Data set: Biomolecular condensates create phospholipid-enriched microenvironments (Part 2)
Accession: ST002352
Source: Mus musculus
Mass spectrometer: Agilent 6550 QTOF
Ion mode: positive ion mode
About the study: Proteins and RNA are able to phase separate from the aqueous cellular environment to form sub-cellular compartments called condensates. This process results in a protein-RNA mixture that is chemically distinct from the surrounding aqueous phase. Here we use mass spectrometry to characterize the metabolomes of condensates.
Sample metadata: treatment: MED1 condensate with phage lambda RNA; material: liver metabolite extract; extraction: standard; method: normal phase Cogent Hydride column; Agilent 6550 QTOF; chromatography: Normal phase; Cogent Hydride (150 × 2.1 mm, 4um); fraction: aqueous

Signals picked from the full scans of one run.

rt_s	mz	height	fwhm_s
41	299.2	5.7e4	16
42	201.1	4.5e5	17
42	297.2	6.8e4	9
42	327.3	6.5e4	9
42	200.1	4.9e4	40
42	327.2	4.8e4	10
43	269.2	1.0e5	6
43	299.2	7.8e4	36
43	237.1	4.8e4	42
43	186.1	4.2e4	18
44	89.1	2.2e5	18
45	313.3	8.9e4	26
47	309.1	6.8e4	40
48	269.2	1.1e5	30
48	283.2	6.9e4	15
48	901.2	4.2e4	17
49	327.3	7.0e4	12
49	313.2	6.0e4	15
49	327.2	4.7e4	7
49	338.3	4.3e4	40
50	269.2	8.4e4	19
50	255.2	8.0e4	17
50	297.3	8.0e4	21
50	330.3	4.3e4	14
51	264.1	8.2e4	40
51	257.2	6.1e4	22
52	491.3	8.9e4	9
52	335.0	4.0e4	10
53	415.2	1.1e5	41
54	341.3	6.0e4	35
54	341.3	4.8e4	24
54	660.3	4.4e4	9
55	646.3	4.5e4	10
55	374.3	4.1e4	27
55	346.3	4.0e4	21
56	360.3	4.0e4	6
57	297.3	8.3e4	16
57	311.3	6.4e4	41
57	432.2	5.5e4	41
57	655.3	4.5e4	25
58	327.3	8.0e4	20
58	341.3	6.9e4	14
58	325.3	5.7e4	40
58	468.4	5.1e4	7
58	343.3	4.6e4	26
58	181.1	4.3e4	15
58	355.3	4.2e4	42
59	251.0	2.0e5	9
59	313.3	1.0e5	10
59	475.3	5.6e4	9
59	276.2	5.0e4	40
59	492.3	4.8e4	8
60	504.3	1.7e6	5
60	487.3	3.3e5	6
60	532.4	1.0e5	6
60	545.3	9.2e4	6
60	565.3	5.7e4	7
60	512.4	4.1e4	5
64	60.0	1.4e5	49
66	313.3	9.5e4	7
68	496.3	7.0e4	9
69	299.3	9.4e4	26
69	257.2	7.0e4	41
69	243.2	5.7e4	41
69	330.3	5.7e4	21
69	286.2	4.3e4	25
69	357.3	4.2e4	41
69	272.2	4.0e4	26
70	313.2	6.7e4	16
70	123.1	4.6e4	41
70	370.3	4.5e4	41
70	332.2	4.2e4	25
71	297.3	8.5e4	25
71	285.2	7.5e4	42
71	213.1	6.8e4	41
71	246.2	4.9e4	41
71	360.3	4.4e4	18
71	344.3	4.2e4	40
71	181.1	4.2e4	8
71	328.3	4.2e4	27
72	241.2	1.1e5	41
72	285.2	1.0e5	36
72	299.3	9.6e4	6
72	255.2	9.5e4	42
72	241.2	9.3e4	41
72	297.3	8.9e4	15
72	227.2	8.4e4	42
72	327.3	8.4e4	10
72	283.3	8.2e4	27
72	227.2	8.1e4	41
72	271.2	7.8e4	38
72	315.3	6.3e4	41
72	301.2	5.8e4	41
72	314.3	4.9e4	41
72	339.3	4.6e4	42
72	369.3	4.6e4	42
72	260.2	4.1e4	41
72	383.4	3.9e4	42
73	269.2	1.2e5	22
73	313.3	1.1e5	5
73	255.2	1.0e5	24
73	382.0	9.0e4	13
73	271.2	8.0e4	41
73	341.3	7.8e4	7
73	283.2	7.8e4	35
73	353.2	7.6e4	41
73	213.2	6.3e4	42
73	355.3	6.1e4	42
73	131.1	6.0e4	41
73	59.1	5.9e4	27
73	257.2	5.8e4	24
73	329.3	5.5e4	41
73	195.1	5.2e4	39
73	371.3	5.2e4	16
73	287.2	5.1e4	40
73	330.3	5.0e4	6
73	343.3	4.8e4	16
73	229.1	4.8e4	41
73	300.3	4.6e4	25
73	346.3	4.6e4	15
73	374.3	4.4e4	15
73	342.3	4.4e4	31
73	199.1	4.4e4	41
73	325.3	4.3e4	40
73	358.3	4.3e4	40
73	372.3	4.2e4	43
73	243.2	4.2e4	41
74	331.1	1.9e5	16
74	315.1	1.5e5	12
74	311.3	5.8e4	42
74	329.1	5.8e4	12
74	223.2	3.9e4	40
74	316.2	3.9e4	20
74	209.2	3.8e4	41
75	464.3	6.2e4	18
76	853.4	2.0e5	6
76	728.6	6.8e4	7
76	914.4	4.8e4	8
76	1076.3	4.1e4	4
77	869.4	4.7e6	7
77	714.6	2.4e5	8
77	686.6	2.2e5	8
77	927.4	2.2e5	8
77	700.6	1.4e5	8
77	792.6	9.6e4	8
77	672.5	7.9e4	8
77	658.5	7.3e4	8
77	901.3	6.8e4	7
78	801.6	6.8e4	8
79	663.5	3.9e6	7
79	885.4	2.2e6	8
79	680.5	2.2e5	7
79	1345.1	1.1e5	5
79	1345.6	9.3e4	5
79	1344.6	5.3e4	5
79	1177.5	5.1e4	10
79	902.9	4.6e4	6
80	902.4	6.2e5	8
80	623.4	5.8e4	6
81	721.5	2.1e5	8
81	647.5	1.7e5	8
81	654.3	1.5e5	6
81	473.3	8.2e4	5
81	637.3	5.6e4	6
81	943.4	5.5e4	8
82	420.3	2.3e5	5
82	442.3	6.0e4	5
83	369.1	1.6e5	4
83	149.0	8.1e4	6
83	583.5	7.3e4	4
83	313.1	6.8e4	4
83	325.3	4.5e4	6
84	502.3	4.6e6	5
84	485.3	3.9e6	5
84	543.3	5.7e5	5
84	337.2	2.0e5	5
84	530.3	1.5e5	4
84	133.1	1.1e5	5
84	327.1	7.4e4	5
84	438.3	7.0e4	5
84	189.1	5.8e4	5
84	149.1	5.5e4	4
84	311.3	4.9e4	6
84	338.2	4.4e4	5
84	351.2	4.1e4	6
85	452.3	4.9e5	5
85	392.3	2.0e5	5
85	523.2	5.4e4	6
85	534.3	4.0e4	6
87	393.3	1.4e7	6
87	376.3	5.8e6	6
87	751.5	3.2e5	5
87	366.4	1.5e5	5
87	198.2	1.5e5	4
87	434.3	1.4e5	9
87	768.5	1.0e5	4
87	256.2	6.4e4	4
87	421.3	6.2e4	9
88	338.3	1.1e7	8
88	244.2	7.7e5	7
